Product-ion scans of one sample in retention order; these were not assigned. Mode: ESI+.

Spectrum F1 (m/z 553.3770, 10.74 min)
Major: 313.174 / 553.374. Minor: 71.078 / 151.879 / 155.186 / 158.089 / 158.958 / 159.098 / 175.110 / 209.755 / 226.949 / 250.171 / 263.189 / 276.938 / 284.162 / 298.211 / 312.960 / 314.176 / 315.178 / 317.090 / 383.188 / 422.074 / 453.431 / 486.345 / 515.397 / 551.345 / 551.445 / 551.702.

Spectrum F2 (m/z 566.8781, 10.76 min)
Major: 158.961 / 226.946. Minor: 115.109 / 135.869 / 146.842 / 162.935 / 177.034 / 198.962 / 214.087 / 227.952 / 228.947 / 246.891 / 256.155 / 284.158 / 286.173 / 287.179 / 292.945 / 298.015 / 322.860 / 390.700 / 401.196 / 430.902 / 434.879 / 525.352 / 564.334 / 564.459 / 564.672 / 565.031.

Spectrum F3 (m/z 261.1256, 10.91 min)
Major: 175.057 / 188.062 / 261.127. Minor: 48.931 / 51.020 / 99.901 / 101.903 / 129.055 / 130.062 / 144.042 / 146.053 / 147.062 / 157.934 / 170.093 / 173.071 / 176.070 / 206.093 / 213.098 / 231.076 / 234.094 / 236.107 / 244.086 / 245.111 / 246.106 / 247.124 / 247.133 / 248.127 / 249.790.

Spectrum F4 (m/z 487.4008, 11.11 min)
Major: 487.400. Minor: 123.114 / 158.961 / 159.169 / 205.060 / 226.947 / 233.796 / 240.915 / 285.053 / 308.903 / 321.119 / 330.877 / 333.113 / 347.240 / 353.162 / 355.971 / 359.775 / 376.046 / 391.258 / 401.192 / 407.813 / 409.791 / 432.154 / 441.185 / 465.291 / 475.493 / 484.360 / 485.343.

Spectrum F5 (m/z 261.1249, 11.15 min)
Major: 162.052 / 175.058 / 176.064 / 188.063 / 261.126. Minor: 54.078 / 91.863 / 100.933 / 143.063 / 147.067 / 148.069 / 151.186 / 158.056 / 163.830 / 172.067 / 175.105 / 186.051 / 189.073 / 191.052 / 216.076 / 217.925 / 234.100 / 234.123 / 240.936 / 245.112 / 247.125 / 248.127 / 249.152.

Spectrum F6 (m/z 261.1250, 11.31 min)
Major: 175.057 / 247.114 / 261.124. Minor: 82.044 / 95.056 / 105.985 / 110.147 / 117.055 / 127.049 / 135.096 / 147.063 / 157.045 / 159.064 / 161.051 / 162.095 / 176.925 / 184.063 / 186.084 / 187.048 / 188.065 / 189.078 / 192.126 / 214.122 / 242.117 / 246.110 / 248.125 / 249.152 / 259.214.

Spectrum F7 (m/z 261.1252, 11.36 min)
Major: 175.059 / 188.068 / 261.126. Minor: 60.909 / 61.048 / 115.139 / 116.046 / 133.046 / 147.064 / 159.071 / 163.138 / 174.040 / 174.831 / 176.072 / 176.101 / 186.079 / 189.070 / 190.058 / 200.109 / 207.087 / 213.252 / 217.101 / 222.118 / 231.103 / 241.956 / 245.107 / 247.200 / 248.130.

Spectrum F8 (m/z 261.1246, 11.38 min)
Major: 146.055 / 175.058 / 176.062 / 248.125 / 261.122. Minor: 94.122 / 94.857 / 131.130 / 154.105 / 174.077 / 187.048 / 188.066 / 188.089 / 189.081 / 190.072 / 196.181 / 199.080 / 201.131 / 212.124 / 219.098 / 232.098 / 233.091 / 241.031 / 246.112 / 247.124 / 252.074 / 259.127 / 259.175.

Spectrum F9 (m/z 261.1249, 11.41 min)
Major: 147.062 / 175.057 / 176.062 / 188.068 / 246.132 / 261.122. Minor: 119.069 / 125.048 / 132.059 / 136.062 / 146.049 / 148.062 / 154.924 / 158.056 / 160.101 / 161.043 / 162.050 / 184.071 / 189.073 / 190.072 / 205.168 / 215.153 / 233.125 / 241.025 / 245.110 / 247.119 / 248.125 / 249.124.

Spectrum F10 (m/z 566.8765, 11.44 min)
Major: 158.960 / 226.945. Minor: 73.004 / 83.954 / 103.010 / 106.943 / 135.177 / 147.856 / 153.878 / 159.068 / 183.782 / 188.097 / 197.965 / 200.061 / 212.814 / 227.949 / 284.164 / 286.167 / 288.137 / 294.929 / 336.917 / 348.883 / 530.773 / 548.334 / 563.359 / 564.275 / 564.454 / 564.616.

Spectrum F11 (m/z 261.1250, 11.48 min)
Major: 175.058 / 248.120 / 261.124. Minor: 49.935 / 55.926 / 82.876 / 84.036 / 89.087 / 91.049 / 101.139 / 106.914 / 131.943 / 134.053 / 147.065 / 162.057 / 170.212 / 174.051 / 174.080 / 176.059 / 186.051 / 187.945 / 188.063 / 189.072 / 190.080 / 217.051 / 234.121 / 235.160 / 247.113.

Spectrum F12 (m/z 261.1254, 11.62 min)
Major: 175.059 / 261.122. Minor: 54.059 / 61.994 / 78.914 / 99.056 / 123.870 / 126.906 / 147.065 / 160.066 / 161.847 / 174.051 / 176.066 / 177.068 / 186.087 / 188.063 / 189.069 / 204.165 / 221.102 / 222.990 / 233.096 / 245.106 / 245.988 / 247.128 / 248.122 / 257.950 / 259.139 / 259.175.

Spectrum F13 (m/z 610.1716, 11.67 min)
Major: 149.039 / 221.076 / 239.087 / 355.063 / 356.063 / 357.059 / 400.977. Minor: 150.048 / 222.076 / 225.032 / 226.938 / 240.091 / 242.916 / 267.989 / 281.045 / 285.004 / 286.000 / 287.007 / 299.050 / 300.057 / 336.913 / 344.966 / 358.062 / 373.067 / 415.023 / 417.026 / 419.993 / 489.049.

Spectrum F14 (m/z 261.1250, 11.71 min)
Major: 119.080 / 147.063 / 175.059 / 176.065 / 188.065 / 189.072. Minor: 48.967 / 93.054 / 96.064 / 104.054 / 128.876 / 146.060 / 159.063 / 162.050 / 177.074 / 179.869 / 197.948 / 200.137 / 211.186 / 234.133 / 238.205 / 239.001 / 243.089 / 245.122 / 246.072 / 247.113 / 248.123 / 254.017.

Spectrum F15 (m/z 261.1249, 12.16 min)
Major: 119.067 / 130.058 / 146.060 / 156.821 / 175.058 / 176.063 / 188.068 / 189.072 / 234.112 / 237.012 / 248.126 / 249.121. Minor: 124.962 / 145.004 / 147.050 / 159.066 / 162.095 / 168.217 / 170.049 / 174.863 / 187.051 / 202.069 / 213.072 / 216.972 / 245.107 / 247.111 / 247.130 / 259.121.

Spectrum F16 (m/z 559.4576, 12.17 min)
Major: 303.222 / 304.223. Minor: 137.126 / 145.170 / 158.959 / 205.243 / 216.920 / 217.095 / 220.833 / 226.950 / 240.905 / 272.251 / 275.156 / 280.219 / 290.346 / 302.959 / 305.226 / 306.950 / 308.919 / 348.895 / 382.375 / 383.211 / 457.681 / 464.291 / 502.845 / 524.956 / 557.144 / 557.427.

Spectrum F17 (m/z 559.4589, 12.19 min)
Major: 216.913 / 279.224 / 303.222 / 304.224 / 308.897. Minor: 157.844 / 158.965 / 161.107 / 226.951 / 265.081 / 270.975 / 273.167 / 274.131 / 297.240 / 302.171 / 360.107 / 367.890 / 379.715 / 390.802 / 397.222 / 426.125 / 428.790 / 467.765 / 472.431 / 527.468 / 529.504 / 557.205 / 557.430.

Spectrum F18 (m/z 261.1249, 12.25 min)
Major: 60.997 / 89.031 / 96.077 / 103.864 / 107.069 / 121.083 / 146.048 / 156.831 / 159.059 / 160.963 / 175.056 / 176.067 / 177.063 / 184.082 / 186.084 / 188.065 / 189.075 / 190.080 / 198.222 / 203.088 / 222.124 / 224.800 / 234.109 / 235.124 / 245.113 / 247.122 / 248.130 / 261.125.

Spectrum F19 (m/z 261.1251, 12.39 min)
Major: 175.058 / 176.067 / 188.067 / 261.125. Minor: 54.077 / 81.939 / 84.061 / 101.061 / 132.130 / 133.067 / 160.076 / 173.068 / 174.048 / 189.070 / 205.930 / 220.106 / 236.908 / 243.154 / 245.112 / 246.106 / 247.106 / 248.026 / 248.120 / 248.137 / 248.183 / 248.271 / 255.087 / 259.105.

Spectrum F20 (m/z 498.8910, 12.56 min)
Major: 158.960 / 226.945. Minor: 53.061 / 75.902 / 82.907 / 84.067 / 88.050 / 90.976 / 133.030 / 156.013 / 159.960 / 190.113 / 207.150 / 210.043 / 227.951 / 229.949 / 230.921 / 291.136 / 297.099 / 298.898 / 317.257 / 327.207 / 388.243 / 416.296 / 486.481 / 496.324 / 496.806 / 497.311.

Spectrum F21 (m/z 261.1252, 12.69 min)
Major: 131.067 / 159.063 / 175.057. Minor: 83.081 / 92.977 / 97.925 / 118.142 / 127.031 / 133.051 / 134.085 / 147.071 / 165.062 / 173.063 / 176.043 / 176.061 / 188.065 / 190.086 / 202.080 / 208.148 / 212.849 / 220.083 / 232.096 / 234.121 / 245.108 / 246.135 / 247.127 / 248.117 / 258.107.

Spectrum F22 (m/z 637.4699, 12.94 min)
Major: 226.946 / 313.174 / 397.263 / 637.469. Minor: 104.050 / 128.985 / 158.960 / 174.926 / 200.952 / 227.948 / 263.195 / 299.001 / 299.921 / 314.175 / 316.163 / 329.232 / 347.277 / 348.294 / 362.923 / 365.243 / 398.266 / 430.903 / 456.860 / 502.974 / 577.310 / 635.403 / 635.522 / 635.554.

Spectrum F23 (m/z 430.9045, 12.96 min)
Major: 158.959 / 226.945. Minor: 61.895 / 90.974 / 91.979 / 109.097 / 147.105 / 147.192 / 156.147 / 156.951 / 159.083 / 159.970 / 163.870 / 182.996 / 210.092 / 214.972 / 228.982 / 229.006 / 245.028 / 273.980 / 285.046 / 294.998 / 310.270 / 327.243 / 358.045 / 373.243 / 429.227 / 429.290.

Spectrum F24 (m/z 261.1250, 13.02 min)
Major: 175.058 / 189.075 / 245.114 / 246.126. Minor: 95.056 / 138.111 / 147.063 / 154.056 / 159.061 / 160.066 / 162.046 / 166.935 / 180.785 / 188.065 / 188.135 / 190.080 / 192.076 / 201.129 / 215.098 / 218.983 / 220.103 / 247.000 / 247.123 / 248.121 / 249.115 / 249.146 / 249.199 / 259.105.

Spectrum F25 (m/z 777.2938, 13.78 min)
Major: 405.004 / 421.031 / 422.035 / 423.026 / 439.034 / 463.080 / 464.077. Minor: 195.190 / 269.285 / 295.100 / 337.038 / 339.225 / 344.996 / 401.846 / 424.030 / 436.947 / 440.047 / 447.041 / 457.051 / 464.116 / 465.079 / 466.083 / 495.140 / 516.099 / 537.402 / 556.750 / 566.479 / 580.406.

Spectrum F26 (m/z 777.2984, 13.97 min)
Major: 405.004 / 421.031 / 422.033 / 423.023 / 463.075 / 464.080 / 515.079. Minor: 124.939 / 134.934 / 153.067 / 293.142 / 307.174 / 317.685 / 339.215 / 345.003 / 346.006 / 357.214 / 407.753 / 423.473 / 439.038 / 440.047 / 457.061 / 465.078 / 516.075 / 584.236 / 625.329 / 696.692 / 733.944.

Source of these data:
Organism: Pseudomonas aeruginosa
Instrument: maXis
Method: maXis
Extract: crude extract
Strain: clinical isolate
Dataset: Pseudomonas aeruginosa clinic isolates crude extraction Dataset
Accession: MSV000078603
